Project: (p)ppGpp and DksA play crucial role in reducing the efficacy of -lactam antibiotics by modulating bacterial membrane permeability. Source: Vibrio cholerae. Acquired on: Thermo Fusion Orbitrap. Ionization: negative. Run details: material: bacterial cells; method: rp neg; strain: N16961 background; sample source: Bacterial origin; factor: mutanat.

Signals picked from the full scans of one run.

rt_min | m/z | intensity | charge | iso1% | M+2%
0.46 | 163.9134 | 8.7e3 | - | - | -
0.46 | 213.8831 | 8.4e3 | - | - | -
0.46 | 292.9089 | 7.1e3 | - | - | -
0.46 | 304.8696 | 6.3e3 | - | - | -
0.46 | 214.8926 | 6.2e3 | - | - | -
0.46 | 326.8468 | 6.0e3 | - | - | -
0.46 | 325.8624 | 5.9e3 | - | - | -
0.46 | 320.9038 | 5.8e3 | - | - | -
0.46 | 121.9438 | 5.6e3 | - | - | -
0.46 | 295.9054 | 5.2e3 | - | - | -
0.46 | 149.9367 | 4.6e3 | - | - | -
0.46 | 246.8643 | 4.4e3 | - | - | -
0.46 | 189.8706 | 4.2e3 | - | - | -
0.46 | 199.8898 | 4.2e3 | - | - | -
0.46 | 250.8877 | 3.8e3 | - | - | -
0.49 | 229.8743 | 3.3e4 | - | - | -
0.49 | 197.9024 | 2.7e4 | - | - | -
0.49 | 348.8595 | 2.6e4 | - | - | -
0.49 | 257.9138 | 2.6e4 | - | - | -
0.49 | 227.8945 | 2.5e4 | - | - | -
0.49 | 219.8455 | 2.4e4 | - | - | -
0.49 | 255.8222 | 2.0e4 | - | - | -
0.49 | 275.8798 | 2.0e4 | - | - | -
0.49 | 163.9412 | 2.0e4 | - | - | -
0.49 | 224.9214 | 1.9e4 | - | - | -
0.49 | 335.8911 | 1.9e4 | - | - | -
0.49 | 261.8511 | 1.7e4 | - | - | -
0.49 | 267.8481 | 1.4e4 | - | - | -
0.49 | 320.8644 | 1.4e4 | - | - | -
0.49 | 311.8521 | 1.1e4 | - | - | -
0.49 | 134.8945 | 1.0e4 | - | - | -
0.49 | 199.8995 | 9.9e3 | - | - | -
0.49 | 209.8338 | 8.0e3 | - | - | -
0.49 | 237.9078 | 7.1e3 | - | - | -
0.49 | 130.9440 | 6.8e3 | - | - | -
0.49 | 208.9317 | 6.8e3 | - | - | -
0.49 | 311.8336 | 5.5e3 | - | - | -
0.49 | 241.8827 | 5.3e3 | - | - | -
0.49 | 124.0402 | 5.1e3 | - | - | -
0.49 | 159.8937 | 4.5e3 | - | - | -
0.49 | 232.8587 | 4.4e3 | - | - | -
0.49 | 165.9089 | 3.4e3 | - | - | -
0.52 | 304.9090 | 3.0e4 | - | - | -
0.52 | 129.9362 | 3.0e4 | - | - | -
0.52 | 365.8832 | 2.8e4 | - | - | -
0.52 | 135.9018 | 2.3e4 | - | - | -
0.52 | 118.9267 | 2.1e4 | - | - | -
0.52 | 99.9256 | 2.0e4 | - | - | -
0.52 | 322.8869 | 1.4e4 | - | - | -
0.52 | 143.9353 | 1.3e4 | - | - | -
0.52 | 291.8839 | 1.2e4 | - | - | -
0.52 | 231.8714 | 1.2e4 | - | - | -
0.52 | 137.8989 | 9.0e3 | - | - | -
0.52 | 166.9243 | 8.6e3 | - | - | -
0.52 | 333.8955 | 8.0e3 | - | - | -
0.52 | 116.9207 | 7.4e3 | - | - | -
0.52 | 119.9074 | 6.6e3 | - | - | -
0.52 | 91.2350 | 4.8e3 | - | - | -
0.55 | 328.9038 | 3.3e4 | - | - | -
0.55 | 367.9067 | 2.0e4 | - | - | -
0.55 | 330.8993 | 1.5e4 | - | - | -
0.70 | 132.0301 | 3.3e4 | - | - | -
0.70 | 157.8627 | 2.5e4 | - | - | -
0.70 | 110.9851 | 2.1e4 | - | - | -
0.70 | 167.8367 | 1.7e4 | - | - | -
0.70 | 166.8331 | 9.1e3 | - | - | -
0.73 | 223.8316 | 2.7e4 | - | - | -
0.73 | 211.0014 | 2.0e4 | - | - | -
0.73 | 160.8436 | 1.4e4 | - | - | -
0.73 | 98.9737 | 1.3e4 | - | - | -
0.73 | 161.8423 | 1.1e4 | - | - | -
0.76 | 385.0658 | 3.0e4 | - | - | -
0.76 | 184.9857 | 2.7e4 | - | - | -
0.76 | 196.8949 | 2.4e4 | - | - | -
0.76 | 205.0831 | 2.4e4 | - | - | -
0.76 | 154.8985 | 2.2e4 | - | - | -
0.76 | 402.0111 | 2.0e4 | - | - | -
0.76 | 177.8448 | 1.7e4 | - | - | -
0.76 | 166.8366 | 1.4e4 | - | - | -
0.76 | 211.8742 | 1.4e4 | - | - | -
0.76 | 166.8348 | 1.2e4 | - | - | -
0.76 | 587.0303 | 1.1e4 | - | - | -
0.76 | 174.8871 | 1.1e4 | - | - | -
0.76 | 209.0668 | 1.0e4 | - | - | -
0.76 | 156.8955 | 8.7e3 | - | - | -
0.76 | 260.7675 | 8.3e3 | - | - | -
0.76 | 197.8431 | 6.9e3 | - | - | -
0.79 | 110.9756 | 1.8e4 | - | - | -
0.79 | 161.0455 | 1.6e4 | - | - | -
0.79 | 196.9440 | 1.4e4 | - | - | -
0.79 | 168.9489 | 1.3e4 | - | - | -
0.79 | 257.0070 | 1.1e4 | - | - | -
0.79 | 207.0511 | 1.0e4 | - | - | -
0.79 | 128.8813 | 9.3e3 | - | - | -
0.79 | 181.8389 | 6.7e3 | - | - | -
0.82 | 421.0057 | 2.8e4 | - | - | -
0.82 | 304.1153 | 2.8e4 | - | - | -
0.82 | 574.0597 | 2.4e4 | - | - | -
0.82 | 465.9740 | 2.3e4 | - | - | -
0.82 | 827.2683 | 2.2e4 | - | - | -
